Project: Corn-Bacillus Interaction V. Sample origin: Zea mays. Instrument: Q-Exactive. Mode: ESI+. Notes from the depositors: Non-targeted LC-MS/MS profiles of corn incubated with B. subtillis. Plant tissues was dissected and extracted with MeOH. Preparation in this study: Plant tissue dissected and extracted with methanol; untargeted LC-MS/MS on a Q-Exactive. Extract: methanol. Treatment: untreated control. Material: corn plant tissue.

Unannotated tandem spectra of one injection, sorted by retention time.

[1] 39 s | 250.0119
84.9599 151
153.0207 104
166.0524 105
176.0943 135
186.9947 96
200.9190 125
207.0246 600
214.1474 128
218.9333 85
228.9178 103
232.1546 1000
232.9323 128
233.0041 153
233.1640 158

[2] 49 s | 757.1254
198.0102 187
226.0058 321
240.0180 337
244.0171 214
256.0122 331
258.0327 218
265.9969 395
268.0165 223
280.0122 1000
298.0223 399
322.0291 213
401.0356 202
457.0200 340
475.0412 242

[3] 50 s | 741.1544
185.0421 815
203.0567 226
231.0484 353
256.0171 175
264.0389 61
268.0170 163
280.0168 201
282.0496 86
298.0269 76
382.0771 1000
383.0862 204
419.0396 213
437.0398 351
561.0820 166

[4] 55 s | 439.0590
135.0453 98
145.0299 99
163.0390 1000
237.0073 367
238.0077 115
240.0182 245
255.0180 194
256.0125 291
258.0331 190
273.0321 124
280.0122 294
298.0280 155
393.0569 130
429.0776 63

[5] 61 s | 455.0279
111.0453 204
138.0568 82
145.0305 76
147.0444 179
153.0567 124
157.0517 259
163.0391 636
164.0444 79
171.0652 1000
234.9718 67
237.0073 164
252.9825 73
255.0210 86
294.0950 237

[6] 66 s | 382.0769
84.9608 56
135.0453 100
145.0294 110
147.0453 186
163.0391 1000
164.0435 56
185.0423 339
203.0555 95
204.1020 488
231.0495 58
299.1424 207
317.3846 67
336.0349 61
382.0749 880

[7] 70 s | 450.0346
168.0670 40
218.9964 186
237.0072 1000
238.0142 108
255.0173 217
295.0161 42

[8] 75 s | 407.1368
85.0288 53
150.0188 243
154.0519 84
167.0217 137
182.0449 1000
183.0507 83
210.0397 822
211.0465 89
218.9993 37
228.0504 277
237.0072 285
255.0211 40

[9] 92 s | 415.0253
85.0291 30
119.0081 167
132.9873 437
135.0458 80
145.0306 75
163.0391 1000
164.0422 105
223.0217 80
225.0173 70
234.9828 153

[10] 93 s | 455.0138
145.0303 81
158.9988 72
163.0391 682
164.0452 71
218.9968 172
236.9854 60
237.0071 961
238.0112 108
255.0176 1000
256.0258 130
273.0280 686
274.0353 77
321.0338 100
339.0384 139

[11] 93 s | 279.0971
87.0442 712
88.0484 39
110.0614 28
138.0551 64
149.0233 36
149.0729 26
150.0550 65
166.0499 374
167.0534 39
193.0608 482
194.0643 58
279.0970 1000

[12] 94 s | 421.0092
163.0390 187
205.9693 85
223.9807 110
251.9717 452
265.9548 120
269.9818 1000
270.9851 158
311.9930 197
317.9815 257
335.9926 376
337.0015 95
354.0043 312
361.9732 302
379.9823 195

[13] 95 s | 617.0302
131.0016 187
150.9915 371
158.9966 229
163.0391 1000
177.0071 289
208.9974 140
220.9972 200
237.0072 708
255.0175 304
264.9863 402
282.9967 192
436.9880 161
454.9980 722
456.0011 142

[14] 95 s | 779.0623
145.0284 89
150.9915 96
158.9965 108
163.0391 1000
164.0425 110
177.0071 121
218.9972 143
237.0072 840
255.0174 326
264.9867 152
273.0279 138
409.0097 122
436.9883 106
454.9982 414

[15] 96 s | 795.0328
135.0457 99
163.0391 1000
164.0426 133
234.9687 431
251.9715 174
252.9791 574
290.9946 324
316.9742 255
317.9807 145
318.9907 78
378.9900 305
379.9933 106
406.9692 122
424.9810 330

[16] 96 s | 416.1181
117.0346 35
127.0404 37
132.9889 84
135.0458 95
145.0287 152
163.0390 1000
164.0424 297

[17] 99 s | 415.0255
85.0286 58
109.0297 42
117.0352 41
119.0082 75
127.0407 58
132.9873 241
135.0440 90
145.0287 90
163.0391 1000
164.0429 102
223.0187 55
225.0175 44
234.9824 84
305.0281 35

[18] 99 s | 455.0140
145.0299 58
158.9985 66
163.0391 738
164.0445 68
219.0001 190
236.9853 52
237.0071 966
238.0098 107
255.0175 1000
256.0249 114
273.0278 716
274.0357 99
321.0284 119
339.0400 105

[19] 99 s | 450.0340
158.9985 56
163.0390 187
184.9760 219
202.9863 290
211.0307 56
237.0072 293
254.9933 62
255.0174 1000
256.0259 102
273.0279 774
274.0331 76
321.0272 96
339.0452 124
365.0243 65

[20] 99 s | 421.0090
163.0412 238
205.9695 119
251.9755 381
265.9553 169
269.9821 1000
270.9894 99
287.9969 114
311.9928 172
317.9873 198
335.9927 360
354.0038 243
361.9726 214
362.9814 113
379.9833 213

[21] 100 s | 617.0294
131.0028 127
135.0448 70
150.9934 243
158.9987 132
163.0390 1000
164.0442 73
177.0100 152
220.9984 211
237.0068 467
255.0216 137
264.9861 376
283.0007 154
436.9968 187
454.9983 578

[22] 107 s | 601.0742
147.0440 1000
163.0265 99
163.0390 786
203.0258 115
231.0204 106
237.0105 237
255.0176 752
273.0284 480
323.0489 240
393.0569 307
411.0597 580
429.0798 296
455.0058 100
481.0713 127

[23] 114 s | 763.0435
91.0543 36
119.0493 82
147.0442 1000
148.0476 127
218.9740 200
236.9851 59
275.0001 33
284.9852 53
302.9948 92
318.9908 36
365.0120 50
390.9752 68
408.9853 148
409.9880 38

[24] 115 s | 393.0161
91.0544 64
119.0492 149
127.0518 54
138.0568 48
147.0441 1000
148.0494 78
149.0236 137
150.0288 60
163.0393 56
166.0501 137
221.0158 44
231.0110 78
239.0263 50
320.0933 51

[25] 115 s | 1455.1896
119.0493 102
147.0442 1000
148.0474 72
158.9990 68
177.0071 75
221.0135 61
239.0227 193
257.0330 118
297.0273 81
393.0128 74
411.0239 137
429.0339 111
455.0004 71
601.0350 75

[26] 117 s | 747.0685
95.0492 34
110.0601 55
122.0600 37
123.0441 42
138.0550 48
147.0441 66
150.0551 35
166.0500 933
167.0535 84
178.0499 473
194.0449 1000
195.0484 113
196.0607 197
212.0554 315

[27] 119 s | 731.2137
124.0393 34
150.0551 103
166.0500 171
178.0500 1000
179.0535 106
194.0449 214
196.0606 283
212.0555 77

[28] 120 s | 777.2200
123.0441 52
137.0471 48
153.0544 54
166.0499 904
167.0534 80
181.0369 130
194.0448 1000
195.0483 111
196.0605 590
197.0638 63
212.0553 347
224.0554 959
225.0592 130
242.0658 198

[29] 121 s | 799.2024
185.0421 854
186.0457 61
191.0553 145
203.0526 176
218.0424 36
231.0476 515
232.0510 39
396.0904 139
426.1008 1000
427.1041 209

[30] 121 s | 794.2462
137.0472 33
153.0545 44
166.0499 180
181.0369 105
194.0449 186
196.0605 614
197.0639 64
212.0553 110
224.0555 1000
225.0592 131
242.0659 508
243.0692 63
